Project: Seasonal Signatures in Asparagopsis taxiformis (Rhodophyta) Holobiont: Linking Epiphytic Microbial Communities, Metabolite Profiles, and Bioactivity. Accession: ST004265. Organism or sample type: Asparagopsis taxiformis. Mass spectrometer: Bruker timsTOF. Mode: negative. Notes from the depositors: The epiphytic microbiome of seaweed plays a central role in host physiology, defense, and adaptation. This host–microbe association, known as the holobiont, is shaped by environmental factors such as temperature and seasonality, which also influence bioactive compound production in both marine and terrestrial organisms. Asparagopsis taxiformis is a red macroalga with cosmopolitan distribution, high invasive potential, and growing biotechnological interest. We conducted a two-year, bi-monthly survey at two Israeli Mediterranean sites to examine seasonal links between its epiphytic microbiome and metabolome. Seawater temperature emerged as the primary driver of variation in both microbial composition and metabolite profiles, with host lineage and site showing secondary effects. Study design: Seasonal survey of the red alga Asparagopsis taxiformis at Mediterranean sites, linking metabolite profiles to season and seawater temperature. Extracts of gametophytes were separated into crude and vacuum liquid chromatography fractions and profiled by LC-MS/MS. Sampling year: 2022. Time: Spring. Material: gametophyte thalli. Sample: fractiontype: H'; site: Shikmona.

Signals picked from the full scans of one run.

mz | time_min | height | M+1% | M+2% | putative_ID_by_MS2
235.0460 | 0.42 | 2.0e4 | - | - |
115.0036 | 0.45 | 2.6e4 | - | - |
203.0201 | 0.45 | 1.1e4 | - | - |
276.7995 | 0.48 | 7.1e5 | - | - |
141.0170 | 0.48 | 2.5e5 | - | - |
228.8133 | 0.48 | 1.8e5 | - | - |
230.8112 | 0.48 | 1.8e5 | - | - |
211.8827 | 0.48 | 1.4e5 | - | - |
182.8250 | 0.48 | 1.0e5 | - | - |
253.0932 | 0.48 | 9.2e4 | - | - |
138.8752 | 0.48 | 7.5e4 | - | - |
184.8637 | 0.48 | 7.1e4 | - | - |
180.8271 | 0.48 | 6.0e4 | - | - |
184.8229 | 0.48 | 5.6e4 | - | - |
136.8776 | 0.48 | 5.6e4 | - | - |
247.9794 | 0.48 | 5.3e4 | - | - |
163.8965 | 0.48 | 4.7e4 | - | - |
165.8946 | 0.48 | 4.5e4 | - | - |
160.9220 | 0.48 | 3.8e4 | - | - |
162.9200 | 0.48 | 3.5e4 | - | - |
208.9083 | 0.48 | 3.2e4 | - | - |
223.0203 | 0.48 | 3.1e4 | 10 | - |
186.8608 | 0.48 | 2.5e4 | - | - |
305.0235 | 0.48 | 2.2e4 | - | - |
113.0232 | 0.48 | 2.1e4 | - | - |
204.9121 | 0.48 | 1.7e4 | - | - |
206.9101 | 0.48 | 1.7e4 | - | - |
146.9662 | 0.48 | 1.6e4 | - | - |
381.0056 | 0.48 | 1.5e4 | - | - |
119.9471 | 0.48 | 1.5e4 | - | - |
132.9271 | 0.48 | 1.3e4 | - | - |
134.9251 | 0.48 | 1.3e4 | - | - |
185.0074 | 0.48 | 1.3e4 | - | - |
160.9626 | 0.48 | 1.2e4 | - | - |
332.7198 | 0.48 | 1.1e4 | - | - |
143.9916 | 0.48 | 1.0e4 | - | - |
115.0402 | 0.48 | 9.6e3 | - | - |
240.7838 | 0.48 | 9.4e3 | - | - |
236.9384 | 0.48 | 8.1e3 | - | - |
259.9794 | 0.48 | 8.1e3 | - | - |
238.9363 | 0.48 | 7.7e3 | - | - |
242.7816 | 0.48 | 7.0e3 | - | - |
286.7315 | 0.48 | 6.4e3 | - | - |
284.7335 | 0.48 | 6.2e3 | - | - |
126.9050 | 0.51 | 6.9e6 | - | - |
172.8431 | 0.51 | 2.3e6 | 1 | 49 |
170.8451 | 0.51 | 1.2e6 | 1 | - |
218.8313 | 0.51 | 7.7e5 | 1 | 65 |
216.8331 | 0.51 | 5.2e5 | 2 | - |
121.0295 | 0.51 | 3.0e5 | 8 | - |
214.8351 | 0.51 | 2.6e5 | - | - |
264.8193 | 0.51 | 1.2e5 | - | - |
380.7142 | 0.51 | 8.3e4 | - | - |
128.8933 | 0.51 | 8.1e4 | - | - |
135.0301 | 0.51 | 6.5e4 | 5 | 6 |
129.0557 | 0.51 | 5.9e4 | - | - |
103.0038 | 0.51 | 4.0e4 | - | - |
243.0625 | 0.51 | 3.4e4 | 11 | - |
145.0143 | 0.51 | 3.4e4 | 7 | - |
228.8330 | 0.51 | 3.2e4 | - | - |
370.9749 | 0.51 | 3.0e4 | - | - |
124.9914 | 0.51 | 2.9e4 | - | - |
203.0326 | 0.51 | 2.8e4 | - | - |
110.9758 | 0.51 | 2.5e4 | - | - |
117.0193 | 0.51 | 2.4e4 | - | - |
130.8907 | 0.51 | 1.9e4 | - | - |
174.8817 | 0.51 | 1.9e4 | - | - |
187.0977 | 0.51 | 1.9e4 | - | - |
366.7275 | 0.51 | 1.7e4 | - | - |
189.0771 | 0.51 | 1.6e4 | - | - |
289.0702 | 0.51 | 1.4e4 | - | - |
289.0379 | 0.51 | 1.4e4 | - | - |
171.0665 | 0.51 | 1.3e4 | - | - |
129.0193 | 0.51 | 1.3e4 | - | - |
165.0407 | 0.51 | 1.2e4 | - | - |
159.0301 | 0.51 | 1.2e4 | - | - |
252.8001 | 0.51 | 1.1e4 | - | - |
318.7413 | 0.51 | 1.1e4 | - | - |
333.0194 | 0.51 | 1.1e4 | - | - |
368.7253 | 0.51 | 1.1e4 | - | - |
117.0558 | 0.51 | 1.1e4 | - | - |
224.9357 | 0.51 | 1.1e4 | - | - |
220.8774 | 0.51 | 1.0e4 | - | - |
335.0176 | 0.51 | 1.0e4 | - | - |
364.7294 | 0.51 | 1.0e4 | - | - |
131.0714 | 0.51 | 9.9e3 | - | - |
211.0594 | 0.51 | 9.7e3 | - | - |
320.7393 | 0.51 | 9.6e3 | - | - |
138.0560 | 0.51 | 9.5e3 | - | - |
222.9379 | 0.51 | 9.3e3 | - | - |
324.9870 | 0.51 | 9.2e3 | - | - |
145.0507 | 0.51 | 9.1e3 | - | - |
157.0131 | 0.51 | 8.6e3 | - | - |
101.0608 | 0.51 | 8.6e3 | - | - |
105.0194 | 0.51 | 8.2e3 | - | - |
126.0196 | 0.51 | 8.1e3 | - | - |
322.9891 | 0.51 | 8.1e3 | - | - |
178.9886 | 0.51 | 8.1e3 | - | - |
299.0222 | 0.51 | 8.0e3 | - | - |
412.7160 | 0.51 | 7.8e3 | - | - |
217.0346 | 0.51 | 7.3e3 | - | - |
173.0822 | 0.51 | 7.3e3 | - | - |
347.0442 | 0.51 | 6.9e3 | - | - |
143.0715 | 0.51 | 6.9e3 | - | - |
233.0113 | 0.51 | 6.8e3 | - | - |
185.0823 | 0.51 | 6.4e3 | - | - |
300.7866 | 0.51 | 6.3e3 | - | - |
266.8178 | 0.54 | 2.5e5 | - | - |
262.8214 | 0.54 | 1.3e5 | - | - |
310.8078 | 0.54 | 7.0e4 | - | - |
213.9641 | 0.54 | 1.8e4 | - | - |
230.8311 | 0.54 | 1.6e4 | - | - |
171.1029 | 0.54 | 1.3e4 | - | - |
238.8849 | 0.54 | 1.1e4 | - | - |
346.7749 | 0.54 | 1.1e4 | - | - |
157.0869 | 0.54 | 8.7e3 | - | - |
201.1134 | 0.54 | 8.4e3 | - | - |
173.1184 | 0.54 | 6.4e3 | - | - |
319.8391 | 0.54 | 6.3e3 | - | - |
216.0881 | 0.54 | 6.2e3 | - | - |
115.0764 | 0.54 | 6.1e3 | - | - |
120.9095 | 0.57 | 6.6e3 | - | - |
188.9057 | 0.59 | 1.8e4 | - | - |
166.8977 | 0.59 | 9.2e3 | - | - |
226.8307 | 0.70 | 2.6e4 | - | - |
201.0257 | 0.90 | 1.8e4 | 21 | - |
217.0033 | 1.09 | 2.9e4 | - | - |
194.9061 | 3.91 | 1.0e4 | - | - |
188.9396 | 4.33 | 9.3e3 | - | - |
143.1077 | 4.69 | 1.7e4 | 11 | - |
242.1764 | 4.79 | 6.0e4 | 15 | - | C13H24NO3-
209.1547 | 4.86 | 1.0e4 | 19 | - |
253.1448 | 4.86 | 8.0e3 | - | - |
269.1399 | 4.88 | 6.5e3 | - | - |
264.0785 | 4.94 | 8.9e3 | 19 | - |
236.0967 | 4.96 | 4.4e4 | 11 | 5 |
533.2245 | 5.04 | 9.9e3 | 33 | - |
181.1348 | 5.06 | 2.2e5 | 12 | 1 |
329.2337 | 5.08 | 3.4e4 | 20 | - |
209.0855 | 5.17 | 5.5e4 | 11 | 6 |
327.2182 | 5.24 | 7.9e3 | 20 | - |
239.0780 | 5.36 | 2.5e4 | 18 | - |
418.2001 | 5.42 | 5.8e4 | 24 | 4 |
157.1236 | 5.44 | 2.1e5 | 9 | - |
293.1765 | 5.47 | 1.6e5 | 20 | 2 | C17H25O4-
236.1059 | 5.47 | 4.8e4 | 17 | - |
221.1548 | 5.47 | 3.0e4 | 16 | - |
270.2078 | 5.49 | 6.3e3 | - | - |
277.1814 | 5.55 | 2.4e4 | 24 | - |
309.1714 | 5.55 | 1.2e4 | 20 | - |
705.2983 | 5.59 | 6.4e3 | 35 | - |
243.1607 | 5.75 | 7.1e3 | - | - |
172.9433 | 5.79 | 1.3e4 | - | - |
170.9453 | 5.79 | 1.3e4 | - | - |
219.1394 | 5.81 | 5.7e5 | 16 | 1 | C14H19O2-
434.8598 | 5.86 | 6.3e3 | - | - |
333.2075 | 5.91 | 9.0e3 | 24 | - |
339.2182 | 5.93 | 6.2e3 | 26 | - |
241.1814 | 5.95 | 1.0e4 | 16 | - |
195.1393 | 6.00 | 9.7e3 | - | - |
171.1391 | 6.02 | 1.4e5 | 12 | - |
218.9314 | 6.11 | 6.1e4 | 8 | - |
301.2388 | 6.11 | 1.6e4 | 17 | - |
237.1169 | 6.13 | 2.0e4 | 16 | - |
299.2233 | 6.13 | 1.0e4 | 23 | - |
277.1812 | 6.15 | 3.6e5 | 17 | 2 |
291.1607 | 6.15 | 9.6e3 | 20 | - |
380.9203 | 6.15 | 8.4e3 | - | - |
116.9286 | 6.25 | 3.8e4 | - | - |
313.1579 | 6.27 | 3.7e4 | 19 | 3 |
235.1219 | 6.27 | 2.0e4 | 12 | - |
221.1550 | 6.27 | 1.4e4 | - | - |
385.2597 | 6.27 | 1.2e4 | 20 | - |
251.1327 | 6.27 | 7.9e3 | - | - |
311.2233 | 6.29 | 3.9e4 | 19 | - |
277.1448 | 6.29 | 1.1e4 | - | - |
269.2126 | 6.31 | 2.4e4 | 19 | - | C16H29O3-
313.1815 | 6.31 | 1.5e4 | 25 | - |
698.5748 | 6.33 | 6.7e3 | - | - |
223.0286 | 6.35 | 1.0e4 | 21 | - |
305.1759 | 6.35 | 7.0e3 | 21 | - |
297.2074 | 6.37 | 6.4e3 | - | - |
315.2545 | 6.39 | 1.0e5 | 20 | 3 | C18H35O4-
313.2389 | 6.39 | 1.7e4 | - | - |
337.2375 | 6.39 | 6.5e3 | - | - |
309.2077 | 6.41 | 7.7e3 | - | - |
267.1969 | 6.45 | 1.8e4 | 19 | - |
335.2229 | 6.45 | 6.8e3 | - | - |
293.2124 | 6.47 | 6.9e3 | - | - |
255.1969 | 6.50 | 1.2e4 | 20 | - |
185.1548 | 6.54 | 1.6e4 | - | - |
271.2281 | 6.54 | 1.2e4 | 20 | - |
257.1549 | 6.54 | 1.1e4 | 20 | - |
317.2124 | 6.60 | 3.3e4 | 22 | - |
527.2534 | 6.63 | 1.2e4 | 30 | - |
445.1868 | 6.65 | 2.8e4 | 28 | - |
544.9664 | 6.65 | 7.4e3 | - | - |
297.1532 | 6.67 | 6.3e4 | 19 | 5 |
543.2817 | 6.67 | 6.8e3 | - | - |
265.1482 | 6.69 | 2.2e5 | 14 | 5 |
483.2606 | 6.69 | 9.8e3 | 30 | - |
283.2283 | 6.73 | 1.2e4 | 20 | - |
295.2282 | 6.76 | 4.0e4 | 20 | - |
291.1998 | 6.78 | 1.3e4 | 18 | - |
257.2127 | 6.78 | 7.4e3 | - | - |
211.1340 | 6.81 | 7.6e4 | 13 | - | C12H19O3-
167.1441 | 6.81 | 2.3e4 | - | - |
154.0636 | 6.81 | 1.1e4 | - | - |
255.1971 | 6.81 | 8.7e3 | - | - |
269.2125 | 6.83 | 1.2e5 | 18 | - | C16H29O3-
355.2494 | 6.89 | 3.8e4 | 22 | - | C20H35O5-
247.1704 | 6.89 | 1.7e4 | - | - |
281.2127 | 6.89 | 1.6e4 | 18 | - |
235.1705 | 6.89 | 8.5e3 | - | - |
359.1868 | 6.89 | 6.5e3 | - | - |
311.1689 | 6.92 | 2.4e5 | 20 | 5 | C17H27O3S-
433.2596 | 6.92 | 2.2e4 | 30 | - |
485.2756 | 6.92 | 1.7e4 | 26 | - |
545.2971 | 6.92 | 1.3e4 | 33 | - |
351.1617 | 6.92 | 1.0e4 | - | - |
325.1447 | 6.92 | 7.9e3 | - | - |
293.2126 | 6.95 | 3.1e4 | 19 | - |
357.2647 | 6.95 | 1.5e4 | 21 | - | C20H37O5-
309.1745 | 6.98 | 9.3e4 | 16 | - |
317.2125 | 7.00 | 6.3e4 | 26 | - |
199.1706 | 7.03 | 2.7e6 | 13 | 1 |
344.8285 | 7.03 | 3.6e4 | - | - |
305.2159 | 7.03 | 9.8e3 | - | - |
337.9839 | 7.06 | 8.0e4 | 25 | - |
338.9824 | 7.06 | 6.9e4 | 23 | - |
698.9549 | 7.06 | 3.9e4 | 24 | 88 |
336.9855 | 7.06 | 3.8e4 | 24 | - |
339.9811 | 7.06 | 3.4e4 | 23 | - |
597.0165 | 7.06 | 2.9e4 | 23 | 86 |
696.9583 | 7.06 | 2.0e4 | - | - |
595.0193 | 7.06 | 1.6e4 | - | - |
702.9498 | 7.06 | 1.6e4 | - | - |
601.0107 | 7.06 | 1.1e4 | - | - |
340.9797 | 7.06 | 1.1e4 | - | - |
640.9968 | 7.06 | 1.1e4 | - | - |
319.9959 | 7.06 | 8.5e3 | - | - |
676.9734 | 7.06 | 8.1e3 | - | - |
642.9940 | 7.06 | 8.1e3 | - | - |
638.9993 | 7.06 | 6.6e3 | - | - |
678.9697 | 7.06 | 6.5e3 | - | - |
297.2441 | 7.09 | 1.5e5 | 21 | 2 | C18H33O3-
555.2850 | 7.09 | 3.5e4 | 28 | 11 |
470.7249 | 7.09 | 2.7e4 | - | - |
565.0346 | 7.09 | 2.3e4 | 21 | 64 |
389.2912 | 7.09 | 1.7e4 | - | - |
563.0376 | 7.09 | 1.6e4 | - | - |
271.2282 | 7.13 | 5.4e4 | 16 | - |
353.2007 | 7.13 | 4.9e4 | 19 | - |
312.2548 | 7.15 | 1.9e5 | 20 | - |
511.2918 | 7.15 | 1.2e4 | 26 | - |
571.3129 | 7.15 | 8.7e3 | 38 | - |
365.1751 | 7.15 | 8.3e3 | - | - |
325.1848 | 7.18 | 2.4e5 | 20 | 6 |
397.2269 | 7.18 | 2.9e4 | - | - |
487.2914 | 7.18 | 1.2e4 | 26 | - |
340.2863 | 7.18 | 1.1e4 | - | - |
547.3127 | 7.18 | 8.6e3 | - | - |
355.2863 | 7.18 | 8.4e3 | - | - |
459.2757 | 7.21 | 2.5e4 | 30 | 8 |
283.2284 | 7.25 | 3.2e5 | 19 | 2 | C17H31O3-
421.2269 | 7.25 | 9.4e4 | 26 | 6 |
293.1795 | 7.25 | 7.3e4 | 16 | 5 |
343.1919 | 7.25 | 1.3e4 | - | - |
435.2754 | 7.25 | 1.3e4 | 31 | - |
441.2536 | 7.25 | 1.0e4 | - | - |
685.3806 | 7.25 | 6.2e3 | 35 | - |
295.2283 | 7.28 | 2.0e5 | 19 | - | C18H31O3-
326.2707 | 7.28 | 1.1e4 | 23 | - |
249.1865 | 7.28 | 1.1e4 | - | - |
299.2598 | 7.30 | 6.2e4 | 19 | - |
411.2755 | 7.33 | 1.0e4 | - | - |
243.1970 | 7.35 | 1.8e4 | 17 | - | C14H27O3-
366.3021 | 7.35 | 7.8e3 | - | - |
653.3759 | 7.39 | 1.2e4 | 36 | - |
713.3970 | 7.39 | 8.0e3 | 38 | - |
225.1864 | 7.41 | 9.7e3 | 17 | - |
331.2283 | 7.41 | 7.3e3 | 30 | - |
379.1929 | 7.41 | 7.2e3 | - | - |
339.2003 | 7.43 | 1.8e5 | 22 | 6 |
285.2439 | 7.46 | 2.1e4 | 21 | - |
213.1864 | 7.50 | 4.5e4 | 14 | - |
485.2908 | 7.50 | 2.3e4 | 34 | - |
461.2912 | 7.50 | 1.7e4 | 35 | 30 |
537.3073 | 7.50 | 1.0e4 | 32 | - |
597.3288 | 7.50 | 9.0e3 | 32 | - |
333.2209 | 7.50 | 7.2e3 | - | - |
337.2061 | 7.53 | 3.6e4 | 21 | - |
489.3074 | 7.53 | 2.7e4 | 30 | - |
549.3289 | 7.53 | 2.3e4 | 35 | - |
437.2917 | 7.53 | 1.3e4 | 30 | - |
340.2864 | 7.53 | 1.1e4 | - | - |
354.3019 | 7.56 | 1.6e4 | - | - |
369.3014 | 7.59 | 2.7e5 | 24 | - | C22H41O4-
391.2838 | 7.59 | 8.2e3 | - | - |
275.2021 | 7.61 | 2.3e4 | 20 | - |
657.3862 | 7.61 | 6.6e3 | 39 | - |
313.2390 | 7.64 | 3.6e4 | 18 | - | C18H33O4-
337.2369 | 7.64 | 1.1e4 | 23 | - |
297.2440 | 7.66 | 2.2e6 | 20 | 2 | C18H33O3-
473.2828 | 7.66 | 3.6e4 | 34 | - |
381.2317 | 7.66 | 2.2e4 | 23 | - |
319.2282 | 7.69 | 1.0e5 | 21 | - |
251.2020 | 7.69 | 2.1e4 | 19 | - |
339.2545 | 7.69 | 1.4e4 | 21 | - |
380.3175 | 7.71 | 8.2e3 | - | - |
299.2020 | 7.74 | 5.6e5 | 22 | 3 |
340.2860 | 7.74 | 1.3e5 | 21 | - | C20H38NO3-
623.4169 | 7.74 | 3.6e4 | 45 | 11 |
425.2581 | 7.74 | 1.1e4 | - | - |
459.3116 | 7.74 | 9.1e3 | - | - |
368.3172 | 7.77 | 4.6e4 | - | - | C22H42NO3-
321.2106 | 7.77 | 1.1e4 | - | - |
413.2910 | 7.77 | 6.5e3 | - | - |
539.3230 | 7.77 | 6.4e3 | 40 | - |
325.2754 | 7.80 | 1.4e4 | 24 | - |
289.0097 | 7.80 | 9.6e3 | - | - |
299.2593 | 7.82 | 4.0e4 | 19 | - |
435.3591 | 7.82 | 6.2e3 | - | - |
333.2438 | 7.85 | 8.2e3 | 28 | - |
233.1551 | 7.87 | 2.3e4 | - | - |
415.3221 | 7.87 | 2.1e4 | 23 | - |
433.2595 | 7.87 | 7.0e3 | - | - |
255.2333 | 7.90 | 6.1e4 | 18 | 61 |
419.2805 | 7.90 | 2.6e4 | 32 | - | C25H39O5-
394.3328 | 7.90 | 2.2e4 | 32 | - |
439.3072 | 7.90 | 6.5e3 | - | - |
694.9349 | 7.93 | 2.0e4 | 24 | 74 |
692.9373 | 7.93 | 1.7e4 | - | - |
477.3585 | 7.93 | 8.1e3 | 30 | - |
301.2177 | 7.96 | 8.0e5 | 23 | 2 |
239.2020 | 7.96 | 2.2e4 | 17 | - |
630.4409 | 7.96 | 6.5e3 | - | - |
227.2020 | 7.99 | 2.0e6 | 15 | 1 |
557.4974 | 7.99 | 1.0e4 | - | - |
491.3229 | 8.02 | 1.2e5 | 27 | 6 |
551.3442 | 8.02 | 1.1e5 | 30 | 6 |
527.3001 | 8.02 | 2.0e4 | 24 | 41 |
537.3287 | 8.02 | 1.8e4 | 31 | - |
323.2597 | 8.02 | 1.4e4 | 22 | - |
447.2754 | 8.02 | 1.3e4 | - | - |
513.3051 | 8.02 | 1.2e4 | 36 | - |
277.2178 | 8.05 | 4.5e4 | 21 | - |
383.3169 | 8.05 | 1.5e4 | 26 | - |
627.2964 | 8.05 | 8.9e3 | - | - |
311.2595 | 8.08 | 2.7e4 | 22 | - |
467.3745 | 8.10 | 4.4e4 | 33 | 7 |
370.3328 | 8.10 | 2.7e4 | 22 | - |
430.3538 | 8.10 | 1.9e4 | 28 | - |
250.1451 | 8.10 | 1.4e4 | - | - |
393.2648 | 8.10 | 7.1e3 | 32 | - |
327.2909 | 8.14 | 6.3e4 | 21 | - |
271.2284 | 8.14 | 5.9e4 | 19 | - | C16H31O3-
341.2701 | 8.14 | 1.8e4 | - | - |
577.3597 | 8.18 | 9.7e3 | 30 | - |
461.3300 | 8.18 | 8.7e3 | 28 | - |
517.3389 | 8.18 | 7.4e3 | 34 | - |
489.1820 | 8.20 | 6.8e3 | - | - |
431.3019 | 8.23 | 7.8e4 | 26 | 13 |
597.0164 | 8.23 | 4.0e4 | 20 | 79 |
417.2863 | 8.23 | 2.4e4 | 27 | - |
595.0195 | 8.23 | 1.9e4 | - | - |
601.0110 | 8.23 | 1.4e4 | - | - |
253.2177 | 8.26 | 3.7e5 | 17 | - |
675.4328 | 8.26 | 7.2e3 | - | - |
205.1600 | 8.28 | 2.1e5 | 15 | - |
484.2873 | 8.28 | 2.3e4 | 29 | 39 |
281.2490 | 8.28 | 1.8e4 | 19 | - |
508.3315 | 8.28 | 1.6e4 | - | - |
448.3107 | 8.28 | 7.9e3 | - | - |
471.3482 | 8.32 | 6.2e4 | 30 | 7 |
439.3223 | 8.35 | 2.6e4 | 32 | 7 | C29H43O3-
279.2332 | 8.35 | 1.0e4 | - | - |
449.3297 | 8.35 | 7.2e3 | - | - |
291.1972 | 8.38 | 2.2e4 | - | - |
658.4725 | 8.40 | 1.4e4 | 42 | - |
493.2999 | 8.40 | 8.5e3 | - | - |
303.2335 | 8.43 | 8.5e5 | 22 | 2 |
259.2435 | 8.43 | 8.9e3 | - | - |
396.3488 | 8.43 | 6.4e3 | - | - |
241.2176 | 8.47 | 6.7e5 | 17 | 1 |
325.2754 | 8.47 | 3.3e4 | 24 | - | C20H37O3-
108.9965 | 8.47 | 1.5e4 | - | - |
475.3460 | 8.47 | 1.3e4 | 28 | - |
655.4428 | 8.47 | 1.1e4 | 43 | - |
571.5131 | 8.47 | 8.4e3 | 46 | - |
644.4570 | 8.47 | 7.8e3 | 41 | - |
397.3326 | 8.50 | 8.4e4 | 26 | - |
685.4535 | 8.50 | 7.3e3 | 36 | - |
279.2334 | 8.54 | 2.9e5 | 20 | - |
353.3065 | 8.54 | 3.6e4 | 23 | - |
463.2889 | 8.54 | 3.4e4 | 26 | - |
481.3542 | 8.54 | 2.5e4 | 33 | - |
477.3047 | 8.57 | 9.7e4 | 33 | - |
341.3067 | 8.57 | 2.9e4 | 23 | - |
369.2651 | 8.57 | 2.0e4 | 24 | - | C21H37O5-
